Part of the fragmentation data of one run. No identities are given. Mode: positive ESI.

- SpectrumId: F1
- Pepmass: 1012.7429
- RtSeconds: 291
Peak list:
m=198.955 h=1094 | m=226.951 h=10000 | m=242.925 h=2408 |
m=244.919 h=1138 | m=256.963 h=1094 | m=257.709 h=963 |
m=362.927 h=2320 | m=556.854 h=1028 | m=592.936 h=963 |
m=903.996 h=853

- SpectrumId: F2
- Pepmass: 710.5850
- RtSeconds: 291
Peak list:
m=198.961 h=1107 | m=226.953 h=3501 | m=251.180 h=875 |
m=253.194 h=1267 | m=288.925 h=1046 | m=377.320 h=10000 |
m=377.348 h=2253 | m=378.325 h=3279 | m=379.328 h=1036 |
m=395.332 h=1851

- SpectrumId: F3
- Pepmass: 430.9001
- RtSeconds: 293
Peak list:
m=225.055 h=886 | m=226.939 h=2191 | m=226.952 h=10000 |
m=226.968 h=1407 | m=226.986 h=726 | m=227.956 h=1691 |
m=236.967 h=613 | m=293.039 h=568 | m=332.924 h=726 |
m=429.377 h=840

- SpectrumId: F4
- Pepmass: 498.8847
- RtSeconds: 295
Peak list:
m=225.041 h=790 | m=226.953 h=10000 | m=226.982 h=1102 |
m=283.178 h=3472 | m=332.923 h=936 | m=337.244 h=831 |
m=362.924 h=4138 | m=398.905 h=811 | m=430.843 h=811 |
m=431.166 h=1102

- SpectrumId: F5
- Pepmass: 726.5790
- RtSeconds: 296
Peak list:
m=226.950 h=3899 | m=251.175 h=1183 | m=365.331 h=956 |
m=375.304 h=10000 | m=376.306 h=1730 | m=393.320 h=2747 |
m=394.321 h=1533 | m=411.328 h=1093 | m=573.474 h=1154 |
m=656.551 h=1427

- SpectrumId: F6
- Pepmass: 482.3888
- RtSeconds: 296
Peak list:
m=221.143 h=1042 | m=226.950 h=1290 | m=283.176 h=10000 |
m=288.918 h=968 | m=296.216 h=918 | m=322.891 h=1166 |
m=422.883 h=1166 | m=465.375 h=1191 | m=467.388 h=1464 |
m=467.894 h=1141

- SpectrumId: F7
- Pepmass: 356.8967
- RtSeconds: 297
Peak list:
m=220.933 h=10000 | m=220.949 h=6089 | m=222.932 h=2435 |
m=225.041 h=3333 | m=239.979 h=3462 | m=258.995 h=2820 |
m=288.921 h=4487 | m=303.312 h=2820 | m=339.345 h=3142 |
m=346.967 h=2244

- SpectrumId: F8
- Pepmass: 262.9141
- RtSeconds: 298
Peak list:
m=200.080 h=3025 | m=200.982 h=1932 | m=203.069 h=10000 |
m=204.014 h=2688 | m=215.093 h=2101 | m=216.046 h=2522 |
m=217.087 h=1932 | m=217.125 h=2437 | m=224.032 h=1848 |
m=228.897 h=2017

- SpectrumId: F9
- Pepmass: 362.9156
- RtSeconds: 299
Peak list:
m=225.043 h=3101 | m=225.058 h=3877 | m=225.919 h=2637 |
m=226.947 h=10000 | m=226.991 h=4109 | m=227.916 h=2559 |
m=266.901 h=4031 | m=294.874 h=2869 | m=305.153 h=2791 |
m=305.948 h=2869

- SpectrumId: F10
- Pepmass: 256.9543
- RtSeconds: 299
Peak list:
m=203.944 h=4315 | m=204.949 h=4117 | m=211.066 h=4117 |
m=211.841 h=2941 | m=213.059 h=4117 | m=214.017 h=5098 |
m=223.068 h=4510 | m=232.961 h=6468 | m=237.183 h=3922 |
m=240.166 h=10000

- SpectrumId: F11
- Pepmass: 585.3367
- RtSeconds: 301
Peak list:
m=226.952 h=10000 | m=232.909 h=2114 | m=246.948 h=2026 |
m=300.941 h=3479 | m=371.225 h=4404 | m=384.916 h=2246 |
m=446.891 h=2026 | m=460.821 h=2379 | m=525.716 h=2158 |
m=551.508 h=2246

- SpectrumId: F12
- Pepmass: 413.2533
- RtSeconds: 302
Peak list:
m=210.911 h=8748 | m=213.129 h=10000 | m=274.939 h=6783 |
m=301.142 h=8748 | m=303.938 h=6966 | m=322.963 h=6606 |
m=328.950 h=7497 | m=356.051 h=6071 | m=365.872 h=6248 |
m=411.369 h=8211

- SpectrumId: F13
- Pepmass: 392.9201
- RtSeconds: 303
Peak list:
m=195.122 h=10000 | m=198.957 h=3025 | m=237.031 h=1659 |
m=266.942 h=2585 | m=278.902 h=3074 | m=279.141 h=1757 |
m=280.898 h=1561 | m=327.250 h=1561 | m=364.219 h=1512 |
m=375.303 h=2341

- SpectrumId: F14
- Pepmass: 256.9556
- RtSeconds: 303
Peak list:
m=194.941 h=7633 | m=195.033 h=7104 | m=215.012 h=10000 |
m=215.037 h=7367 | m=216.062 h=10000 | m=238.219 h=8950 |
m=240.127 h=9209 | m=241.957 h=7892 | m=255.111 h=7367 |
m=255.216 h=7633

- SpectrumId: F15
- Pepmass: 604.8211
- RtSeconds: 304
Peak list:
m=194.934 h=2025 | m=226.951 h=10000 | m=288.925 h=2659 |
m=305.917 h=1393 | m=305.928 h=2373 | m=398.939 h=1962 |
m=424.899 h=1550 | m=499.921 h=1519 | m=538.889 h=2089 |
m=586.553 h=1519

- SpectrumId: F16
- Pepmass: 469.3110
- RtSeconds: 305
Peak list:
m=195.128 h=2645 | m=200.954 h=2596 | m=208.879 h=2115 |
m=236.970 h=2596 | m=283.180 h=10000 | m=284.184 h=3269 |
m=353.905 h=2788 | m=355.902 h=2115 | m=426.802 h=2212 |
m=442.896 h=2164

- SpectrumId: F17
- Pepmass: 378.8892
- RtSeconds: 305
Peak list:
m=195.124 h=10000 | m=220.886 h=4661 | m=224.946 h=3083 |
m=226.882 h=2632 | m=226.898 h=3308 | m=252.896 h=3684 |
m=254.893 h=3760 | m=310.925 h=2781 | m=333.047 h=3684 |
m=337.973 h=3835

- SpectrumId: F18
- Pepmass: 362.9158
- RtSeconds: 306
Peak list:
m=225.053 h=3271 | m=226.950 h=10000 | m=227.046 h=1824 |
m=236.924 h=1824 | m=263.231 h=2201 | m=282.931 h=1887 |
m=292.942 h=3271 | m=305.236 h=2139 | m=308.973 h=1887 |
m=335.891 h=2201

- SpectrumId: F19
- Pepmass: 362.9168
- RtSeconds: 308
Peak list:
m=202.086 h=1799 | m=224.915 h=1799 | m=225.050 h=3386 |
m=226.949 h=10000 | m=264.905 h=1746 | m=282.882 h=1904 |
m=331.239 h=1746 | m=346.987 h=1693 | m=348.137 h=1746 |
m=360.324 h=2539

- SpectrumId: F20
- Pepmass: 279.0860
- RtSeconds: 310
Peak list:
m=195.003 h=1458 | m=201.047 h=10000 | m=201.064 h=1376 |
m=202.060 h=2712 | m=202.997 h=2916 | m=209.108 h=1619 |
m=219.063 h=4980 | m=228.099 h=1215 | m=236.036 h=3360 |
m=250.179 h=1619

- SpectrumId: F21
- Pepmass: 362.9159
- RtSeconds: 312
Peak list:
m=203.855 h=3181 | m=225.057 h=3909 | m=226.956 h=10000 |
m=237.922 h=3274 | m=244.900 h=3000 | m=259.869 h=2910 |
m=259.968 h=3181 | m=275.887 h=4092 | m=294.877 h=5093 |
m=361.235 h=4727

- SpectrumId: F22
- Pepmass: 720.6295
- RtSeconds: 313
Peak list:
m=198.962 h=1962 | m=216.918 h=1839 | m=226.949 h=10000 |
m=226.972 h=1569 | m=242.934 h=2035 | m=288.915 h=1324 |
m=294.943 h=1348 | m=331.924 h=1520 | m=352.904 h=1324 |
m=486.869 h=1495

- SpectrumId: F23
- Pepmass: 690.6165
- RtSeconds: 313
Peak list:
m=198.955 h=1440 | m=216.928 h=1196 | m=226.951 h=10000 |
m=294.924 h=1223 | m=362.924 h=1631 | m=488.924 h=1304 |
m=496.866 h=1060 | m=518.881 h=1169 | m=555.754 h=1277 |
m=589.745 h=1277

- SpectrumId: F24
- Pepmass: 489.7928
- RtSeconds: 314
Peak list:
m=198.953 h=5205 | m=216.926 h=4390 | m=226.950 h=3821 |
m=256.969 h=4634 | m=288.923 h=10000 | m=327.013 h=4309 |
m=353.951 h=4878 | m=356.990 h=4390 | m=429.370 h=6016 |
m=439.045 h=4065

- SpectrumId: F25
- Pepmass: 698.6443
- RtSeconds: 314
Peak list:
m=218.924 h=1387 | m=226.951 h=10000 | m=242.926 h=1416 |
m=288.916 h=1504 | m=296.295 h=4956 | m=424.905 h=1652 |
m=430.925 h=1475 | m=662.639 h=1681 | m=680.661 h=4277 |
m=681.665 h=1534

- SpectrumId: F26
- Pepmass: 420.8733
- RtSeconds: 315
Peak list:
m=200.969 h=1965 | m=216.920 h=5435 | m=218.965 h=2081 |
m=226.952 h=10000 | m=239.137 h=3005 | m=239.150 h=2544 |
m=306.910 h=2196 | m=330.915 h=3005 | m=367.933 h=2081 |
m=402.257 h=2600

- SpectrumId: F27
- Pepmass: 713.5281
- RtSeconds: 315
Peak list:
m=226.951 h=2527 | m=303.231 h=10000 | m=303.271 h=1086 |
m=304.235 h=2673 | m=384.981 h=369 | m=433.314 h=4504 |
m=434.309 h=952 | m=434.315 h=1428 | m=434.322 h=865 |
m=547.935 h=342

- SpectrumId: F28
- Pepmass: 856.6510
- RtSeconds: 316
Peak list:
m=216.928 h=1772 | m=218.919 h=775 | m=226.952 h=10000 |
m=242.926 h=1598 | m=284.974 h=823 | m=285.000 h=823 |
m=392.935 h=838 | m=560.862 h=775 | m=720.642 h=1044 |
m=731.568 h=712

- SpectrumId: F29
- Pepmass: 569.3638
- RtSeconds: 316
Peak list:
m=226.952 h=10000 | m=256.966 h=1796 | m=270.954 h=2532 |
m=294.945 h=2500 | m=362.911 h=2404 | m=362.930 h=3046 |
m=371.229 h=5546 | m=388.921 h=2693 | m=427.881 h=1828 |
m=430.910 h=2083

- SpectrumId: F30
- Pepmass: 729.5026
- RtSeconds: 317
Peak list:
m=198.958 h=5485 | m=225.040 h=2812 | m=225.055 h=2472 |
m=226.950 h=10000 | m=226.961 h=3465 | m=299.057 h=2472 |
m=319.207 h=3550 | m=371.102 h=2528 | m=449.285 h=7018 |
m=450.282 h=2812

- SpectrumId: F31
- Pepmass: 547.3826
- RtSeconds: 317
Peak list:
m=211.022 h=925 | m=226.952 h=2749 | m=305.140 h=10000 |
m=306.142 h=1737 | m=323.144 h=2700 | m=324.153 h=1174 |
m=381.797 h=811 | m=402.882 h=582 | m=471.791 h=878 |
m=489.812 h=849

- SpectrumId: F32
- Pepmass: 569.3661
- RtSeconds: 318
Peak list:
m=226.953 h=10000 | m=226.972 h=2500 | m=270.962 h=2172 |
m=294.940 h=3454 | m=362.924 h=3322 | m=371.223 h=6644 |
m=380.948 h=1942 | m=412.972 h=2336 | m=430.912 h=2072 |
m=432.846 h=2238

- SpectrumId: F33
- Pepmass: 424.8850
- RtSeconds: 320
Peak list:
m=220.938 h=5332 | m=239.150 h=6865 | m=239.180 h=1626 |
m=245.117 h=2922 | m=246.123 h=1175 | m=288.923 h=10000 |
m=301.155 h=1144 | m=313.928 h=1807 | m=337.985 h=1626 |
m=377.927 h=1355

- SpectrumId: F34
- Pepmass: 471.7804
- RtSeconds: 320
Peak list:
m=200.950 h=10000 | m=200.958 h=8237 | m=226.967 h=2715 |
m=283.180 h=2307 | m=312.803 h=2217 | m=319.901 h=2354 |
m=336.923 h=2217 | m=336.933 h=2217 | m=413.261 h=3213 |
m=469.329 h=6470

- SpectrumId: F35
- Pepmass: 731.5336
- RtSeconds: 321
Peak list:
m=198.953 h=2444 | m=223.061 h=2218 | m=226.949 h=10000 |
m=242.933 h=1714 | m=301.219 h=2107 | m=415.899 h=1629 |
m=430.913 h=2079 | m=451.316 h=4663 | m=538.892 h=1601 |
m=729.523 h=3959

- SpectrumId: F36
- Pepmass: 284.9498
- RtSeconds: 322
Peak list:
m=205.074 h=7179 | m=207.181 h=10000 | m=210.966 h=7947 |
m=222.232 h=7688 | m=225.131 h=7947 | m=237.101 h=7179 |
m=238.959 h=7434 | m=245.068 h=7179 | m=251.090 h=7688 |
m=283.215 h=7434

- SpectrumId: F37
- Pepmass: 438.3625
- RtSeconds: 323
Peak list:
m=226.948 h=1361 | m=232.905 h=2417 | m=239.130 h=1583 |
m=239.150 h=10000 | m=304.892 h=1528 | m=304.960 h=2000 |
m=323.798 h=1111 | m=331.919 h=1222 | m=371.163 h=2444 |
m=409.934 h=3000

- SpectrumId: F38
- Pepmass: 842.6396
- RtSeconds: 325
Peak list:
m=226.952 h=10000 | m=232.906 h=1024 | m=242.925 h=2167 |
m=420.883 h=1190 | m=430.931 h=1238 | m=567.849 h=1000 |
m=568.830 h=1024 | m=569.382 h=1119 | m=688.873 h=1071 |
m=692.816 h=1047

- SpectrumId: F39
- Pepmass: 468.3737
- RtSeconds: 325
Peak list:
m=204.921 h=1794 | m=239.148 h=1694 | m=262.923 h=7041 |
m=283.178 h=10000 | m=296.922 h=1827 | m=302.876 h=1196 |
m=330.891 h=1362 | m=330.907 h=2690 | m=348.858 h=1428 |
m=355.908 h=1462

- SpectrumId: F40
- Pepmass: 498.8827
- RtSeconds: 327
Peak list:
m=225.055 h=717 | m=226.952 h=10000 | m=226.974 h=948 |
m=283.181 h=1476 | m=294.948 h=569 | m=341.210 h=580 |
m=361.027 h=674 | m=362.933 h=1223 | m=424.896 h=664 |
m=430.830 h=801

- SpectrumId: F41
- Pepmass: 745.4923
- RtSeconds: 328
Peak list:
m=200.953 h=1305 | m=226.952 h=10000 | m=242.929 h=1004 |
m=288.927 h=2852 | m=356.902 h=1225 | m=362.927 h=984 |
m=430.913 h=1405 | m=488.913 h=1285 | m=513.943 h=984 |
m=558.170 h=1225

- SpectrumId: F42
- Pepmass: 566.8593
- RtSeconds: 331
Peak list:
m=198.956 h=1464 | m=226.952 h=10000 | m=226.974 h=1979 |
m=242.922 h=2412 | m=282.282 h=1979 | m=311.293 h=1517 |
m=322.957 h=1708 | m=362.928 h=8887 | m=363.934 h=1626 |
m=374.903 h=1517

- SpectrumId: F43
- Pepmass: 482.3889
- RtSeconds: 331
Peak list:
m=226.946 h=1884 | m=283.173 h=10000 | m=283.200 h=1703 |
m=284.178 h=4167 | m=344.899 h=2102 | m=351.902 h=1522 |
m=353.084 h=1340 | m=382.904 h=1666 | m=384.932 h=1992 |
m=401.885 h=1594

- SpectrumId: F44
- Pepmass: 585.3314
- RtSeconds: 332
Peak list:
m=198.954 h=2632 | m=216.922 h=1730 | m=226.952 h=10000 |
m=243.943 h=2068 | m=256.970 h=2030 | m=331.930 h=1992 |
m=371.228 h=3008 | m=390.900 h=1766 | m=469.938 h=1692 |
m=472.911 h=1880

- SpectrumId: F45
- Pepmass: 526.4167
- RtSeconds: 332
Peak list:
m=198.953 h=1831 | m=226.953 h=8755 | m=327.204 h=10000 |
m=332.944 h=1794 | m=350.982 h=1831 | m=399.908 h=1831 |
m=409.932 h=1831 | m=411.963 h=1904 | m=456.939 h=2124 |
m=469.342 h=2563

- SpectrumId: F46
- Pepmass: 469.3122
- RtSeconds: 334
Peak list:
m=198.960 h=5686 | m=200.953 h=8950 | m=226.952 h=5227 |
m=226.958 h=8431 | m=226.962 h=6533 | m=255.234 h=3006 |
m=283.175 h=10000 | m=284.179 h=3464 | m=288.924 h=3726 |
m=381.871 h=3267

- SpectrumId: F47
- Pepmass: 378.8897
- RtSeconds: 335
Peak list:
m=195.129 h=6665 | m=208.886 h=3718 | m=220.861 h=2886 |
m=226.894 h=10000 | m=232.077 h=4680 | m=236.878 h=2820 |
m=251.048 h=3142 | m=255.982 h=2307 | m=276.946 h=2307 |
m=312.938 h=2372

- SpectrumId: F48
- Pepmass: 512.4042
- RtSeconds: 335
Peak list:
m=221.148 h=1802 | m=226.951 h=4890 | m=227.956 h=2573 |
m=242.926 h=1912 | m=306.891 h=1838 | m=327.204 h=10000 |
m=373.992 h=1765 | m=414.960 h=2021 | m=466.864 h=1765 |
m=471.788 h=2169

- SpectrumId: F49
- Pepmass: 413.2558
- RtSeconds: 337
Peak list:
m=220.937 h=4092 | m=226.952 h=2783 | m=253.183 h=3010 |
m=271.208 h=3467 | m=276.934 h=2954 | m=278.895 h=2783 |
m=301.139 h=6816 | m=317.941 h=3125 | m=395.344 h=2727 |
m=413.257 h=10000

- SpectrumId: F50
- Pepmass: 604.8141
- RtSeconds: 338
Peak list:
m=200.953 h=3550 | m=226.951 h=10000 | m=227.958 h=1672 |
m=272.977 h=1536 | m=338.950 h=1912 | m=362.928 h=1570 |
m=404.891 h=1570 | m=449.887 h=1775 | m=493.885 h=1741 |
m=537.864 h=1672

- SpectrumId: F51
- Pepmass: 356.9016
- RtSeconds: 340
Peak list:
m=218.922 h=1016 | m=218.976 h=984 | m=220.936 h=10000 |
m=232.905 h=1079 | m=240.981 h=1714 | m=264.910 h=1206 |
m=288.922 h=2761 | m=288.937 h=1047 | m=304.896 h=1016 |
m=338.350 h=1238

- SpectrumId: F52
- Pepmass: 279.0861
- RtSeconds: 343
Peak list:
m=195.000 h=1103 | m=201.045 h=10000 | m=203.002 h=4233 |
m=204.993 h=1103 | m=205.016 h=1814 | m=205.088 h=1886 |
m=209.872 h=1174 | m=219.057 h=8963 | m=236.182 h=1067 |
m=263.158 h=1494

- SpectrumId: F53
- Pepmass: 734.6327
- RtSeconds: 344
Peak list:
m=200.955 h=1365 | m=216.922 h=1216 | m=226.955 h=10000 |
m=227.016 h=1246 | m=242.926 h=1246 | m=284.956 h=1394 |
m=294.943 h=1572 | m=448.901 h=1187 | m=452.933 h=1276 |
m=541.938 h=1365

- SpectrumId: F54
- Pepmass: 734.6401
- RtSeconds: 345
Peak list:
m=200.951 h=3128 | m=216.923 h=2477 | m=220.936 h=1394 |
m=226.955 h=10000 | m=242.934 h=1796 | m=272.937 h=1610 |
m=424.902 h=1486 | m=430.912 h=2849 | m=557.860 h=1610 |
m=644.832 h=1610

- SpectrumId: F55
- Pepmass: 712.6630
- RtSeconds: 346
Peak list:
m=216.923 h=1216 | m=226.948 h=2586 | m=292.301 h=2836 |
m=293.290 h=1776 | m=293.304 h=1490 | m=298.310 h=1466 |
m=310.312 h=10000 | m=311.314 h=2169 | m=328.325 h=3564 |
m=694.669 h=2312

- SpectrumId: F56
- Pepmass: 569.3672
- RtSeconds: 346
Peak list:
m=198.958 h=3393 | m=226.954 h=10000 | m=270.976 h=1964 |
m=294.937 h=1637 | m=308.938 h=1964 | m=362.930 h=4376 |
m=368.874 h=2232 | m=371.233 h=3393 | m=437.888 h=1489 |
m=544.036 h=1548

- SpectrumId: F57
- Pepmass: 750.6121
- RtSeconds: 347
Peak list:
m=198.955 h=2414 | m=216.925 h=2164 | m=226.951 h=10000 |
m=284.954 h=1567 | m=312.988 h=1317 | m=362.919 h=2602 |
m=381.893 h=1442 | m=410.865 h=1505 | m=569.380 h=2633 |
m=570.394 h=1505

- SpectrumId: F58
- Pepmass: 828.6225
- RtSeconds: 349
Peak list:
m=200.950 h=792 | m=226.950 h=10000 | m=256.963 h=1165 |
m=288.927 h=854 | m=396.865 h=1041 | m=687.637 h=9893 |
m=687.706 h=885 | m=688.632 h=5605 | m=689.639 h=2003 |
m=735.664 h=1770

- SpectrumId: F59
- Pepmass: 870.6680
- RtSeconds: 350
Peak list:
m=198.951 h=2839 | m=225.986 h=3024 | m=226.952 h=10000 |
m=301.215 h=2962 | m=362.928 h=3642 | m=424.896 h=4320 |
m=734.665 h=5802 | m=734.685 h=4813 | m=735.664 h=5493 |
m=735.715 h=2962

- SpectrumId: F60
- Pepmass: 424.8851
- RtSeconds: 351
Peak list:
m=220.941 h=2107 | m=226.948 h=1658 | m=239.151 h=10000 |
m=239.185 h=1377 | m=240.146 h=1349 | m=288.927 h=9043 |
m=330.925 h=1039 | m=331.912 h=1124 | m=331.926 h=1321 |
m=337.284 h=1011

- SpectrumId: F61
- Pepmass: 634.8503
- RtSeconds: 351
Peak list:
m=225.058 h=2302 | m=226.952 h=10000 | m=226.977 h=2145 |
m=294.883 h=1641 | m=335.299 h=1609 | m=362.924 h=4006 |
m=370.896 h=2649 | m=430.916 h=6216 | m=486.926 h=1672 |
m=593.753 h=1577

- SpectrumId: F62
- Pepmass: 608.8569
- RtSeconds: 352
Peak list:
m=200.957 h=5864 | m=200.980 h=2905 | m=225.051 h=3018 |
m=226.950 h=6313 | m=326.891 h=2625 | m=336.931 h=5752 |
m=404.918 h=10000 | m=472.902 h=5811 | m=488.803 h=2681 |
m=541.911 h=2849

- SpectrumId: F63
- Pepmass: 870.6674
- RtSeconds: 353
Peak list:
m=198.952 h=2552 | m=200.951 h=1965 | m=226.951 h=10000 |
m=242.928 h=2483 | m=242.940 h=2035 | m=253.946 h=1828 |
m=430.912 h=2344 | m=578.906 h=2621 | m=608.469 h=1862 |
m=609.473 h=2104

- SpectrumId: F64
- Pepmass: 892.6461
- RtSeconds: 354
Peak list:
m=198.957 h=2666 | m=216.923 h=1833 | m=226.951 h=10000 |
m=327.230 h=1394 | m=362.922 h=2029 | m=687.621 h=1736 |
m=687.642 h=2250 | m=687.648 h=1760 | m=709.607 h=3667 |
m=710.623 h=2568

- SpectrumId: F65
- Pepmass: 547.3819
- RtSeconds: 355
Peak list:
m=195.020 h=421 | m=211.029 h=884 | m=226.955 h=800 |
m=296.964 h=562 | m=305.140 h=10000 | m=305.162 h=1915 |
m=306.148 h=1565 | m=307.152 h=463 | m=318.791 h=400 |
m=323.149 h=1656

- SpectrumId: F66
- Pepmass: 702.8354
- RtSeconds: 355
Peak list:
m=198.962 h=1915 | m=218.935 h=1252 | m=226.951 h=10000 |
m=226.974 h=1560 | m=227.952 h=1182 | m=242.928 h=2317 |
m=256.964 h=1749 | m=362.923 h=2388 | m=430.922 h=4138 |
m=498.908 h=1371

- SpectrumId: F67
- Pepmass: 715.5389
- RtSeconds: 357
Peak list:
m=226.952 h=7896 | m=303.232 h=2803 | m=362.929 h=871 |
m=435.327 h=10000 | m=435.360 h=1326 | m=436.325 h=3882 |
m=467.068 h=852 | m=469.850 h=966 | m=713.547 h=871 |
m=715.546 h=5361

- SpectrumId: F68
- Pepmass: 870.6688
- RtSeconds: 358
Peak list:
m=226.951 h=10000 | m=226.978 h=2829 | m=243.939 h=1075 |
m=246.943 h=965 | m=362.920 h=1053 | m=394.829 h=1140 |
m=518.961 h=1492 | m=589.759 h=1009 | m=608.481 h=1360 |
m=609.471 h=1053

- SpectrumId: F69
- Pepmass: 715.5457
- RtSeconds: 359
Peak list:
m=226.954 h=3542 | m=226.966 h=1427 | m=236.924 h=917 |
m=301.211 h=942 | m=303.232 h=1542 | m=435.321 h=10000 |
m=435.365 h=968 | m=436.327 h=3364 | m=454.336 h=866 |
m=713.531 h=1312

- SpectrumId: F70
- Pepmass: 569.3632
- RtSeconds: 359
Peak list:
m=198.956 h=2548 | m=226.950 h=10000 | m=228.956 h=1927 |
m=270.955 h=2614 | m=298.975 h=1862 | m=371.221 h=2907 |
m=371.237 h=4312 | m=424.897 h=1927 | m=430.923 h=2645 |
m=489.805 h=1830

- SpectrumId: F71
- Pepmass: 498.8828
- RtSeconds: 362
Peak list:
m=225.049 h=715 | m=225.061 h=856 | m=226.896 h=664 |
m=226.950 h=10000 | m=244.948 h=664 | m=283.179 h=2107 |
m=332.929 h=664 | m=430.851 h=1124 | m=432.863 h=869 |
m=451.897 h=677

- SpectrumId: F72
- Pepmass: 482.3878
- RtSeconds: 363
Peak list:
m=200.951 h=1646 | m=225.047 h=1332 | m=226.952 h=3210 |
m=278.898 h=1697 | m=283.174 h=10000 | m=284.176 h=992 |
m=288.925 h=1279 | m=362.923 h=2375 | m=396.884 h=1175 |
m=431.695 h=1018

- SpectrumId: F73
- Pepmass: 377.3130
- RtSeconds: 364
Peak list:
m=195.120 h=3135 | m=232.067 h=3135 | m=233.850 h=2795 |
m=258.944 h=3135 | m=311.923 h=3474 | m=322.944 h=4238 |
m=334.086 h=2881 | m=337.976 h=10000 | m=348.894 h=2881 |
m=363.238 h=2881

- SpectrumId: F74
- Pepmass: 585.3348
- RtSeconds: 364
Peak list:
m=225.053 h=2222 | m=226.953 h=10000 | m=242.925 h=1573 |
m=246.942 h=1975 | m=322.952 h=1573 | m=329.850 h=1605 |
m=354.913 h=1975 | m=371.226 h=3396 | m=392.895 h=1975 |
m=450.905 h=2068

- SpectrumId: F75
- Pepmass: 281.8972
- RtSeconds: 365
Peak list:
m=203.068 h=2430 | m=207.126 h=1542 | m=219.070 h=1963 |
m=221.074 h=1449 | m=238.042 h=1542 | m=250.175 h=2056 |
m=264.126 h=1636 | m=279.090 h=2290 | m=280.096 h=10000 |
m=280.124 h=1495

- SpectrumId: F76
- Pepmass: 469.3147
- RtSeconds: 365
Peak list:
m=225.915 h=1278 | m=226.951 h=6040 | m=283.178 h=10000 |
m=283.198 h=2365 | m=284.184 h=1342 | m=288.924 h=1278 |
m=294.915 h=2300 | m=334.939 h=1373 | m=413.266 h=1342 |
m=446.877 h=1342

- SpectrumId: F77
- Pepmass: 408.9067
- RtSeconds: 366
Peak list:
m=195.118 h=10000 | m=197.064 h=1959 | m=204.962 h=2732 |
m=226.954 h=5054 | m=226.972 h=2527 | m=232.918 h=3093 |
m=272.946 h=5669 | m=279.160 h=2217 | m=331.916 h=2166 |
m=368.230 h=2886

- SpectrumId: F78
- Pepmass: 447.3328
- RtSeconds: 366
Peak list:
m=195.120 h=2291 | m=225.062 h=2500 | m=226.953 h=10000 |
m=232.910 h=2291 | m=242.925 h=5347 | m=256.857 h=2291 |
m=331.916 h=5347 | m=380.015 h=2568 | m=413.339 h=2430 |
m=413.382 h=2847

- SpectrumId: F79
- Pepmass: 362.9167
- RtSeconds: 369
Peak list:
m=218.868 h=2878 | m=225.060 h=5151 | m=226.053 h=4546 |
m=226.901 h=4016 | m=226.948 h=10000 | m=226.965 h=3865 |
m=227.045 h=4849 | m=229.917 h=3257 | m=309.241 h=3333 |
m=317.971 h=3030

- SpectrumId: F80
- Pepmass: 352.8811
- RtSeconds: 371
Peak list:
m=219.863 h=5207 | m=226.953 h=7946 | m=254.977 h=5892 |
m=255.970 h=6302 | m=267.900 h=5617 | m=268.907 h=9594 |
m=276.877 h=6441 | m=282.978 h=4658 | m=305.953 h=5617 |
m=309.941 h=10000

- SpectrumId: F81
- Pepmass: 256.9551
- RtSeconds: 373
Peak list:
m=200.951 h=6946 | m=205.159 h=8054 | m=213.010 h=6946 |
m=225.036 h=8332 | m=225.094 h=8609 | m=227.189 h=7500 |
m=235.014 h=10000 | m=238.094 h=8332 | m=241.220 h=7777 |
m=242.253 h=8891

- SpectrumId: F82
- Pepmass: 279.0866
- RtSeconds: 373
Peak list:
m=197.002 h=1452 | m=201.046 h=10000 | m=203.018 h=2259 |
m=204.016 h=1331 | m=219.046 h=2379 | m=219.059 h=3669 |
m=219.173 h=1411 | m=220.932 h=2339 | m=224.062 h=1291 |
m=277.228 h=2944

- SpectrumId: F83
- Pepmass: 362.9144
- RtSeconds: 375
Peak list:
m=197.189 h=1630 | m=208.886 h=2472 | m=225.054 h=2810 |
m=225.911 h=1854 | m=226.950 h=10000 | m=298.906 h=1686 |
m=309.201 h=1910 | m=316.008 h=1798 | m=332.927 h=2023 |
m=333.111 h=1742

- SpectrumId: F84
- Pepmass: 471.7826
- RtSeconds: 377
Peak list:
m=200.952 h=10000 | m=226.946 h=3157 | m=268.910 h=3157 |
m=287.948 h=3333 | m=294.922 h=9824 | m=338.809 h=3625 |
m=338.816 h=3977 | m=338.821 h=2866 | m=381.798 h=6548 |
m=469.335 h=4270

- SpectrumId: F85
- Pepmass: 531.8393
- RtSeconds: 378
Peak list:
m=200.963 h=5767 | m=226.954 h=10000 | m=226.975 h=7568 |
m=318.801 h=4504 | m=325.812 h=4595 | m=329.223 h=8198 |
m=336.803 h=5317 | m=394.969 h=6035 | m=451.884 h=5405 |
m=489.810 h=6216

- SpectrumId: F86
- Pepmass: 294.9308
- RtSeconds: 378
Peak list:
m=211.892 h=1871 | m=221.115 h=1807 | m=226.952 h=10000 |
m=228.957 h=1742 | m=236.083 h=1613 | m=236.123 h=2064 |
m=251.938 h=2129 | m=252.969 h=1807 | m=263.156 h=1484 |
m=264.098 h=2129

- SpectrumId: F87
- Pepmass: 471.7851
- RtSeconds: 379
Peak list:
m=200.953 h=10000 | m=226.954 h=3906 | m=252.888 h=988 |
m=283.799 h=1247 | m=288.923 h=1153 | m=294.919 h=2893 |
m=301.806 h=1224 | m=354.815 h=1200 | m=381.803 h=2800 |
m=469.325 h=1059

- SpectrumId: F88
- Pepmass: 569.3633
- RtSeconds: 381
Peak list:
m=200.951 h=986 | m=226.953 h=10000 | m=232.912 h=986 |
m=283.179 h=1003 | m=288.924 h=1394 | m=294.945 h=2330 |
m=362.921 h=1565 | m=368.887 h=1003 | m=371.223 h=2075 |
m=456.929 h=1021

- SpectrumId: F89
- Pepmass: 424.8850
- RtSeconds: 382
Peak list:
m=218.922 h=2866 | m=220.935 h=2900 | m=226.949 h=1809 |
m=239.152 h=4131 | m=240.154 h=3003 | m=245.115 h=6382 |
m=246.123 h=1433 | m=288.926 h=10000 | m=290.912 h=1467 |
m=331.928 h=1809

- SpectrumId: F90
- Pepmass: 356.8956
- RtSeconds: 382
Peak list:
m=204.008 h=3096 | m=220.934 h=10000 | m=222.968 h=4207 |
m=238.115 h=2539 | m=254.217 h=2539 | m=255.870 h=2539 |
m=285.916 h=3096 | m=288.923 h=8652 | m=289.930 h=4048 |
m=305.031 h=3889

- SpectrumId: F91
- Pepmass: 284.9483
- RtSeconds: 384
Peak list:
m=196.918 h=9731 | m=198.992 h=6220 | m=199.146 h=7571 |
m=213.920 h=8110 | m=251.139 h=10000 | m=255.077 h=8923 |
m=256.168 h=10000 | m=258.002 h=7027 | m=265.219 h=9192 |
m=282.141 h=6489

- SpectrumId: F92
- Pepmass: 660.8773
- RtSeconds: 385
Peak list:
m=198.955 h=2756 | m=200.943 h=1410 | m=225.052 h=1666 |
m=226.954 h=10000 | m=256.961 h=1827 | m=262.901 h=1378 |
m=288.922 h=1538 | m=363.325 h=3044 | m=437.899 h=1571 |
m=592.880 h=1827

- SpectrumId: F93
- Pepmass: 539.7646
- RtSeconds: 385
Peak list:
m=198.960 h=2380 | m=200.955 h=4973 | m=216.922 h=3599 |
m=225.060 h=3545 | m=226.953 h=10000 | m=312.933 h=2964 |
m=316.174 h=2593 | m=327.201 h=6191 | m=336.930 h=8994 |
m=404.911 h=3650

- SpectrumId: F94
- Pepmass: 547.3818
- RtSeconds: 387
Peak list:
m=200.952 h=1274 | m=226.953 h=1718 | m=305.141 h=10000 |
m=306.145 h=2839 | m=318.796 h=1512 | m=323.153 h=3521 |
m=324.147 h=1155 | m=336.805 h=3186 | m=381.803 h=1296 |
m=489.814 h=1738

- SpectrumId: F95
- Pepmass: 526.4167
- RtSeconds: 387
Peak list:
m=198.957 h=10000 | m=220.942 h=2896 | m=226.956 h=7173 |
m=256.965 h=2827 | m=288.918 h=3171 | m=320.932 h=3103 |
m=327.206 h=9243 | m=328.211 h=3311 | m=389.890 h=3723 |
m=468.883 h=2896

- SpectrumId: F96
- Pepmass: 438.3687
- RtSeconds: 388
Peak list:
m=232.912 h=1937 | m=239.150 h=10000 | m=240.149 h=1396 |
m=254.911 h=2365 | m=300.895 h=4160 | m=303.004 h=1510 |
m=304.959 h=1624 | m=322.884 h=1510 | m=331.918 h=1794 |
m=377.919 h=1624

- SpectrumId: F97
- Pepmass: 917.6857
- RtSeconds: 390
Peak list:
m=216.934 h=912 | m=226.953 h=10000 | m=294.923 h=727 |
m=319.220 h=1455 | m=352.892 h=807 | m=362.920 h=899 |
m=362.942 h=807 | m=597.488 h=793 | m=598.489 h=1388 |
m=637.480 h=820

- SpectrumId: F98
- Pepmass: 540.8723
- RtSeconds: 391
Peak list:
m=200.952 h=10000 | m=200.998 h=1716 | m=226.953 h=9507 |
m=298.976 h=2211 | m=303.808 h=1914 | m=327.197 h=3960 |
m=336.930 h=8843 | m=386.875 h=2079 | m=404.910 h=1914 |
m=404.930 h=1749

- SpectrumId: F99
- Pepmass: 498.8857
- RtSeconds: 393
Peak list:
m=225.056 h=1632 | m=226.057 h=752 | m=226.952 h=10000 |
m=294.936 h=2224 | m=295.049 h=832 | m=304.905 h=1407 |
m=348.800 h=784 | m=362.927 h=1312 | m=430.916 h=720 |
m=450.885 h=736

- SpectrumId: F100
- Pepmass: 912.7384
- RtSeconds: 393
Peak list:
m=226.953 h=7231 | m=261.217 h=1685 | m=597.487 h=5439 |
m=597.509 h=2812 | m=598.495 h=2876 | m=599.508 h=3987 |
m=877.730 h=10000 | m=878.712 h=2164 | m=878.737 h=3958 |
m=879.734 h=2334
